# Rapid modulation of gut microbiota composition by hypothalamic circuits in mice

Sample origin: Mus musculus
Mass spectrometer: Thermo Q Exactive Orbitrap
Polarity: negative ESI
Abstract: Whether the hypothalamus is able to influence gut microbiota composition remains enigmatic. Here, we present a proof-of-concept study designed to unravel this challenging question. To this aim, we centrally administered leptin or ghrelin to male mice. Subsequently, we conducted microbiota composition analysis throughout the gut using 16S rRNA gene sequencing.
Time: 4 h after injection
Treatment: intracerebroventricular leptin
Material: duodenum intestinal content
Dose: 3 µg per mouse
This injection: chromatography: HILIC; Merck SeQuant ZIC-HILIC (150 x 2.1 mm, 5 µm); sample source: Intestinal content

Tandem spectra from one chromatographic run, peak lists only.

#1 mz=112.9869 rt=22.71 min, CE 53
High, 40-100%	68.9959
Low, 0-10%	98.1308 / 98.9901 / 112.9877

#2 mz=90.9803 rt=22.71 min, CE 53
High, 40-100%	54.2992 / 57.8352 / 61.4370 / 62.2034 / 63.3268 / 66.9240 / 80.3223 / 84.5426

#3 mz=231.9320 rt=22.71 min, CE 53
High, 40-100%	61.9883
Mid, 10-40%	72.9437 / 91.9897 / 95.0971 / 99.9270

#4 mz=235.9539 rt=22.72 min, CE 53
High, 40-100%	61.9884
Mid, 10-40%	74.8302 / 91.9917 / 145.3962 / 200.5752
Low, 0-10%	71.5599 / 75.2156 / 113.4444

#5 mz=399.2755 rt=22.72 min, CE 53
High, 40-100%	64.5988 / 91.9928 / 95.9426 / 108.1543 / 143.6907 / 161.5392 / 172.9763 / 173.4527

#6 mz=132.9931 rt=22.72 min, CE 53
High, 40-100%	68.9959
Mid, 10-40%	52.8176 / 74.6687 / 84.2868 / 92.6900

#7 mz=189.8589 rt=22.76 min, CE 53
High, 40-100%	61.9883 / 143.8665
Mid, 10-40%	161.8771
Low, 0-10%	63.9926 / 130.9669 / 189.8591

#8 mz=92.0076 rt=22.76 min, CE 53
High, 40-100%	50.6331 / 52.4119 / 56.6003 / 58.8522 / 63.6359 / 72.9642 / 79.5481 / 81.2425 / 83.2223 / 89.0004

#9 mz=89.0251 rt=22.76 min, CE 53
High, 40-100%	89.0252
Low, 0-10%	71.0140 / 87.0095

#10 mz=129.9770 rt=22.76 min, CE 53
High, 40-100%	61.9883
Low, 0-10%	50.1797 / 52.2104 / 53.9823 / 64.8467 / 80.6146 / 91.9895 / 110.5417

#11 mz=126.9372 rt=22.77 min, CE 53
High, 40-100%	82.9465
Mid, 10-40%	67.3682 / 91.9887 / 91.9941
Low, 0-10%	54.5281

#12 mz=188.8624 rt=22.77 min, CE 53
High, 40-100%	61.9883
Mid, 10-40%	51.3807 / 54.2750 / 57.0081 / 61.4313 / 65.7931 / 83.7113 / 142.8699

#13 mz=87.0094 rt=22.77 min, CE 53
High, 40-100%	50.9098 / 55.9300

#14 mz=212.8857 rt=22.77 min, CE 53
High, 40-100%	61.9883 / 120.9003
Mid, 10-40%	62.8963 / 91.9903 / 184.9032

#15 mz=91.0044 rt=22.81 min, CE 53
High, 40-100%	65.3599 / 72.5961 / 77.8428 / 81.9367 / 84.4788

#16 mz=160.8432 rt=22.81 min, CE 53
High, 40-100%	160.8435
Low, 0-10%	54.0478 / 90.1066 / 139.1821

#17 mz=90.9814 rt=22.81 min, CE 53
High, 40-100%	52.2943 / 63.1575 / 84.5570

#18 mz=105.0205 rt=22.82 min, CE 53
High, 40-100%	59.0138
Mid, 10-40%	52.5300 / 60.7511 / 61.8110 / 66.8143

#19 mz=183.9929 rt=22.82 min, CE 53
High, 40-100%	57.9757 / 68.9959 / 69.9994
Mid, 10-40%	91.9921 / 113.9904 / 169.0923

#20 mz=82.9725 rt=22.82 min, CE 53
High, 40-100%	67.0794 / 74.0101 / 74.9521

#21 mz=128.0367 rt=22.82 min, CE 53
High, 40-100%	84.9438
Mid, 10-40%	50.4116 / 54.3715 / 60.0727 / 86.6765

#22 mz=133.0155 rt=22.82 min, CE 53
High, 40-100%	68.9959
Mid, 10-40%	112.9878 / 115.0049

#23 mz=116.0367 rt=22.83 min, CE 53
High, 40-100%	51.9654 / 53.6448 / 55.2868 / 60.8630 / 61.9768 / 65.8326 / 68.9259

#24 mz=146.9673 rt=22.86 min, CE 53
High, 40-100%	61.9883

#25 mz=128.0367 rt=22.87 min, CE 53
High, 40-100%	128.0369
Low, 0-10%	51.0050 / 58.0646 / 91.9892

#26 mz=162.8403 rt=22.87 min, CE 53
High, 40-100%	162.8405
Mid, 10-40%	61.9883
Low, 0-10%	67.0488 / 91.9913

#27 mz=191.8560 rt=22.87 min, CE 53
High, 40-100%	61.9883 / 145.8636
Mid, 10-40%	91.9895 / 163.8741

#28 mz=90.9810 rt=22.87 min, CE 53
High, 40-100%	57.0260 / 78.2592 / 81.6426 / 87.9497

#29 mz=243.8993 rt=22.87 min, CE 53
High, 40-100%	61.9884
Mid, 10-40%	54.0042 / 63.3686 / 109.6223 / 110.6319 / 146.7838 / 165.0945 / 167.3328

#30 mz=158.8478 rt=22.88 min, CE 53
High, 40-100%	51.1922 / 91.9906 / 158.8479
Mid, 10-40%	61.6109

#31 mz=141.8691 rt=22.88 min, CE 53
High, 40-100%	68.8312 / 83.7437 / 91.9918

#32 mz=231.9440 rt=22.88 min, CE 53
High, 40-100%	61.9883
Mid, 10-40%	99.9269
Low, 0-10%	61.2001 / 94.0560 / 115.7499 / 119.8158 / 210.5717

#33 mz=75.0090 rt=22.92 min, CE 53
High, 40-100%	75.0091
Mid, 10-40%	60.9246
Low, 0-10%	58.3201

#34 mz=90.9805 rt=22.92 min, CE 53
High, 40-100%	50.9374 / 52.0012 / 58.8905 / 59.9647 / 61.0123 / 62.9091 / 66.9135 / 66.9898 / 69.9410 / 74.9979 / 79.0336 / 83.9471 / 86.1132

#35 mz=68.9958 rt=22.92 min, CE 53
High, 40-100%	67.1342

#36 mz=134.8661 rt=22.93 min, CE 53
High, 40-100%	65.0147 / 92.0263 / 134.8665
Mid, 10-40%	66.0099 / 89.0252
Low, 0-10%	78.9374

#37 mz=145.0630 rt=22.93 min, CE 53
High, 40-100%	53.7335 / 57.8334 / 69.8729 / 76.1925 / 102.5842

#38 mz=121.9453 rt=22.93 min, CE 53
High, 40-100%	61.9883
Mid, 10-40%	51.0437 / 91.9876 / 91.9930 / 94.0306 / 95.9321

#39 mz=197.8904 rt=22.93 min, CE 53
High, 40-100%	61.9884
Mid, 10-40%	91.9896 / 138.2466
Low, 0-10%	58.4606 / 60.8781 / 71.5571 / 82.0974 / 83.7549 / 108.2775 / 112.4514

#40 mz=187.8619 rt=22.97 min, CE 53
High, 40-100%	61.9884 / 141.8695 / 159.8801
Low, 0-10%	91.9922 / 187.8622
